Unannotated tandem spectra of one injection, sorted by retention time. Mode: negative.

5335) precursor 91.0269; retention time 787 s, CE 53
++++ (above 70% of base peak) at m/z 51.1962, 51.4017, 57.5657.

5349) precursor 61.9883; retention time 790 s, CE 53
++++ (above 70% of base peak) at m/z 61.9883.

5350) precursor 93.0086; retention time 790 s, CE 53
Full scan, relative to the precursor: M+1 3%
++++ (above 70% of base peak) at m/z 65.0148, 78.9489, 93.0107.

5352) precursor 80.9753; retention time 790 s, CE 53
++++ (above 70% of base peak) at m/z 57.7585, 62.6254, 64.7251, 68.7051, 74.0942.

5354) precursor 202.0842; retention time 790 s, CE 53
++++ (above 70% of base peak) at m/z 91.9916.
+++ (30-70%) at m/z 134.8479, 138.1150, 146.8998, 174.9262.

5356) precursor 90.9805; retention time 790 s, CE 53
++++ (above 70% of base peak) at m/z 56.6943, 59.6924, 59.9726, 61.4338, 63.5109, 68.5198.

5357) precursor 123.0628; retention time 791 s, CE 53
++++ (above 70% of base peak) at m/z 72.1046, 77.0287, 86.1006, 90.6071, 115.3810, 116.5083.

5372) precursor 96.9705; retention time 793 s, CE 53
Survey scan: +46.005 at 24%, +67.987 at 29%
++++ (above 70% of base peak) at m/z 78.9594.
+ (below 10%) at m/z 79.9578, 91.9926, 96.9706.

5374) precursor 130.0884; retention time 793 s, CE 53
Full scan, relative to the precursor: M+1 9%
++++ (above 70% of base peak) at m/z 61.9883.
+++ (30-70%) at m/z 88.0413, 130.0887.
++ (10-30%) at m/z 59.9571, 91.9908, 112.9494.

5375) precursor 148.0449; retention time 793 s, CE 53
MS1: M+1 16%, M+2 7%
++++ (above 70% of base peak) at m/z 52.6763, 62.0264, 74.0187, 84.8541, 111.3278, 115.0954.

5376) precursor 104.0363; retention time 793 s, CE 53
++++ (above 70% of base peak) at m/z 72.0094, 74.0250, 104.0366.
+++ (30-70%) at m/z 63.8875, 91.9889, 91.9937.

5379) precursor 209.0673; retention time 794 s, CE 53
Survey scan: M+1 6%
++++ (above 70% of base peak) at m/z 91.9888.
+++ (30-70%) at m/z 53.0387, 56.3650, 57.1750, 64.5190, 91.9938.

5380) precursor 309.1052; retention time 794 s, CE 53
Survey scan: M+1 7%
++++ (above 70% of base peak) at m/z 61.9884.
+++ (30-70%) at m/z 73.0408, 91.9928.
++ (10-30%) at m/z 55.8938, 100.0491, 139.0343, 252.8226, 264.0731, 285.0828.

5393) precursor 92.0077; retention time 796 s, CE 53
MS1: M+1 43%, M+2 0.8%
++++ (above 70% of base peak) at m/z 54.6222, 56.0270, 56.2013, 56.5055, 62.4077, 64.6332.

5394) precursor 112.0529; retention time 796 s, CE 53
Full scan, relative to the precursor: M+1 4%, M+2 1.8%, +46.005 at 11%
++++ (above 70% of base peak) at m/z 112.0531.
+ (below 10%) at m/z 68.0017, 69.0093, 91.9928.

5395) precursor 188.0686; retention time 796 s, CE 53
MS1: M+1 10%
++++ (above 70% of base peak) at m/z 91.9904.
+++ (30-70%) at m/z 61.9888, 74.0253, 91.9958.
++ (10-30%) at m/z 80.0178.

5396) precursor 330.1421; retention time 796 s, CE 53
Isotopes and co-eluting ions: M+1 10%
++++ (above 70% of base peak) at m/z 61.9884.
++ (10-30%) at m/z 91.9914.
+ (below 10%) at m/z 81.0465, 111.9553.

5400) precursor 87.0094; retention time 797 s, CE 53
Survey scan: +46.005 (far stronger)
++++ (above 70% of base peak) at m/z 70.9518, 83.1358.

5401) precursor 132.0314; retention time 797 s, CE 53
++++ (above 70% of base peak) at m/z 88.0410, 91.9903, 113.1551, 120.1907.
+++ (30-70%) at m/z 53.1812, 73.8687.

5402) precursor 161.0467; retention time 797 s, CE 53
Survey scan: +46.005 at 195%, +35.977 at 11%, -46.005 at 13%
++++ (above 70% of base peak) at m/z 54.0560, 91.9910.
+++ (30-70%) at m/z 50.5880, 69.6020.

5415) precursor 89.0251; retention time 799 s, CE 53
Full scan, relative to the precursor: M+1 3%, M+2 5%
++++ (above 70% of base peak) at m/z 89.0252.
+ (below 10%) at m/z 71.0142, 79.0163, 87.0096.

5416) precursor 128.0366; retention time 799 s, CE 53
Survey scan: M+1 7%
++++ (above 70% of base peak) at m/z 128.0366.
+++ (30-70%) at m/z 91.9901.
+ (below 10%) at m/z 121.0888.

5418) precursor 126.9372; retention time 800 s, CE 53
++++ (above 70% of base peak) at m/z 82.9465.
++ (10-30%) at m/z 64.0910, 80.1049, 91.9893, 91.9938, 105.8742.
+ (below 10%) at m/z 62.9322, 66.9951.

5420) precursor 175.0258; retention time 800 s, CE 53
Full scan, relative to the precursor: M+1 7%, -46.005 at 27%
++++ (above 70% of base peak) at m/z 78.9595, 87.0096, 91.9903.
+++ (30-70%) at m/z 69.0949, 95.1166, 103.9331.

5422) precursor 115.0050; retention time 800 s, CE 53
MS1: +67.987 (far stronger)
++++ (above 70% of base peak) at m/z 91.9922.
+++ (30-70%) at m/z 63.3708, 71.6074, 72.5645.

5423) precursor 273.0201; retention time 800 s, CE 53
++++ (above 70% of base peak) at m/z 68.9961.
+++ (30-70%) at m/z 89.0251, 91.9929, 128.9071, 195.1129, 219.1772.

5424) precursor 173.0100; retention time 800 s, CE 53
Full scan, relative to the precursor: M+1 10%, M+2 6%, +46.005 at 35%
++++ (above 70% of base peak) at m/z 69.0301, 91.9934, 134.0180.
+++ (30-70%) at m/z 63.0224.

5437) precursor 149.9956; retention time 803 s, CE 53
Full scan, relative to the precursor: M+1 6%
++++ (above 70% of base peak) at m/z 91.9902.
+++ (30-70%) at m/z 87.4962, 88.5543, 98.3118, 101.3914, 122.7965.
++ (10-30%) at m/z 51.4975, 55.2164, 56.4249, 57.7084, 70.0733, 71.8065.

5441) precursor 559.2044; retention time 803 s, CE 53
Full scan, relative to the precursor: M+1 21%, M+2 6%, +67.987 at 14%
++++ (above 70% of base peak) at m/z 78.9595.
++ (10-30%) at m/z 242.0802.
+ (below 10%) at m/z 71.0572, 74.0977, 152.9979, 168.0443, 302.1024, 380.9239, 455.3372.

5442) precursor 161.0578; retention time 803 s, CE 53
++++ (above 70% of base peak) at m/z 91.9883, 91.9932.
+++ (30-70%) at m/z 50.9183, 59.9511, 74.0249, 115.0395.

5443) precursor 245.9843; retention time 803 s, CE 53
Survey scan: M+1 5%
++++ (above 70% of base peak) at m/z 61.9883.
++ (10-30%) at m/z 145.8707.
+ (below 10%) at m/z 78.9030, 84.9996.

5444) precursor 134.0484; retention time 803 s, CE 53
++++ (above 70% of base peak) at m/z 134.0485.
+++ (30-70%) at m/z 91.9902, 107.0377, 116.0084.

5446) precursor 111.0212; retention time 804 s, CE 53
++++ (above 70% of base peak) at m/z 78.9596, 111.0214.
+++ (30-70%) at m/z 53.4987, 60.1080, 71.6151, 86.7048, 91.9914.

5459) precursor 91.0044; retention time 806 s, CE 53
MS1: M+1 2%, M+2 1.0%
++++ (above 70% of base peak) at m/z 51.6000, 54.7250, 68.0110, 76.7106, 83.2770.

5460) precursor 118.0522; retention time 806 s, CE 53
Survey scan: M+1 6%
++++ (above 70% of base peak) at m/z 74.0250.
+++ (30-70%) at m/z 72.0094.
++ (10-30%) at m/z 91.9888, 91.9938, 118.0525.

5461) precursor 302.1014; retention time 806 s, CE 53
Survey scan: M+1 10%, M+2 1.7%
++++ (above 70% of base peak) at m/z 78.9595.
+++ (30-70%) at m/z 80.9639.
++ (10-30%) at m/z 91.9892, 244.0849.
+ (below 10%) at m/z 273.1725.

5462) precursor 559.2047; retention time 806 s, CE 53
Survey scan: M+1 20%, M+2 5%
++++ (above 70% of base peak) at m/z 78.9595.
+ (below 10%) at m/z 62.9561, 69.0720, 73.9249, 91.9896, 100.0252, 168.0445, 242.0807, 243.0833, 269.1894, 302.0999, 303.1057, 336.3980, 532.5812.

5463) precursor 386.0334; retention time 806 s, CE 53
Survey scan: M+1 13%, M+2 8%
++++ (above 70% of base peak) at m/z 128.0366, 386.0351.
+++ (30-70%) at m/z 91.9897, 166.1866, 225.9614, 266.8784.
++ (10-30%) at m/z 78.9595, 80.9658.

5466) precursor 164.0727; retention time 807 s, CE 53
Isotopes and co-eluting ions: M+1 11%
++++ (above 70% of base peak) at m/z 74.8514, 77.3873, 91.9891, 91.9938, 94.7226, 112.8111, 112.8361, 130.4714.
+++ (30-70%) at m/z 51.2983, 53.8852, 65.5569, 73.8148.

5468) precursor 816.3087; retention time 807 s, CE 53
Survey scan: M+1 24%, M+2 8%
++++ (above 70% of base peak) at m/z 78.9595.
++ (10-30%) at m/z 91.9914.
+ (below 10%) at m/z 152.9967, 168.0441, 242.0796, 248.8733, 302.1017, 367.7643, 379.0225, 436.1008, 598.6608, 652.1602, 780.3621.

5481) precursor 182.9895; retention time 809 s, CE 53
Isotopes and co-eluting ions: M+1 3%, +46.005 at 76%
++++ (above 70% of base peak) at m/z 68.9959.
++ (10-30%) at m/z 112.9871.

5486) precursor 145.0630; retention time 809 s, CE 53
++++ (above 70% of base peak) at m/z 57.0052, 62.7246, 62.7825, 67.2301, 78.8253, 79.0473, 83.5627, 110.0485.
+++ (30-70%) at m/z 50.2407.

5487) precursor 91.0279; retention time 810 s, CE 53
++++ (above 70% of base peak) at m/z 63.1113, 80.6867.

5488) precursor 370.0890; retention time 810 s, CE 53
++++ (above 70% of base peak) at m/z 91.9921, 307.8147.
+++ (30-70%) at m/z 76.0184, 203.2368, 295.9235, 307.8561.

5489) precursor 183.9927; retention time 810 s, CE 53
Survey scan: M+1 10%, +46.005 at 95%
++++ (above 70% of base peak) at m/z 68.9960.
+++ (30-70%) at m/z 69.9993, 91.9880, 91.9940.
++ (10-30%) at m/z 69.9833, 78.0372.

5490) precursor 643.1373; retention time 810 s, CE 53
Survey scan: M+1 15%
++++ (above 70% of base peak) at m/z 91.9918.
++ (10-30%) at m/z 54.9978, 97.0422, 112.9388, 128.0363, 288.0602, 296.9462, 386.0338, 582.3404.

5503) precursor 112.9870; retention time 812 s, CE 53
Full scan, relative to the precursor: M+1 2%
++++ (above 70% of base peak) at m/z 68.9959.
+ (below 10%) at m/z 50.0764, 67.0950, 71.0489, 91.9922, 112.9872.

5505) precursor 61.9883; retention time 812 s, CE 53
++++ (above 70% of base peak) at m/z 61.9883.

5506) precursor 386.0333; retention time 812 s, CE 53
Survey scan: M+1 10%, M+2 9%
++++ (above 70% of base peak) at m/z 98.7649, 104.5977.
+++ (30-70%) at m/z 51.7493, 58.1149, 65.6220, 80.9458, 108.0435.

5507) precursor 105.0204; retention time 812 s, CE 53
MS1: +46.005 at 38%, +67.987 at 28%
++++ (above 70% of base peak) at m/z 59.0137.
++ (10-30%) at m/z 55.0458, 72.9937, 105.0209.

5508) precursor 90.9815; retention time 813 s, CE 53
++++ (above 70% of base peak) at m/z 53.7613, 55.1215, 62.7169, 82.5065.

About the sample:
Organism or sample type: Mus musculus
MS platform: Thermo Q Exactive Orbitrap
Preparation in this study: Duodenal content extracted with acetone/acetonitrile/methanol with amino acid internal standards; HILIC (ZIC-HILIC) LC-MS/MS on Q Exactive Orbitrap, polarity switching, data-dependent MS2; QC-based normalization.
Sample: treatment: vehicle (saline); time: 4 h after injection; material: duodenum intestinal content; treatment group: Vehicle; sample source: Intestinal content
Title: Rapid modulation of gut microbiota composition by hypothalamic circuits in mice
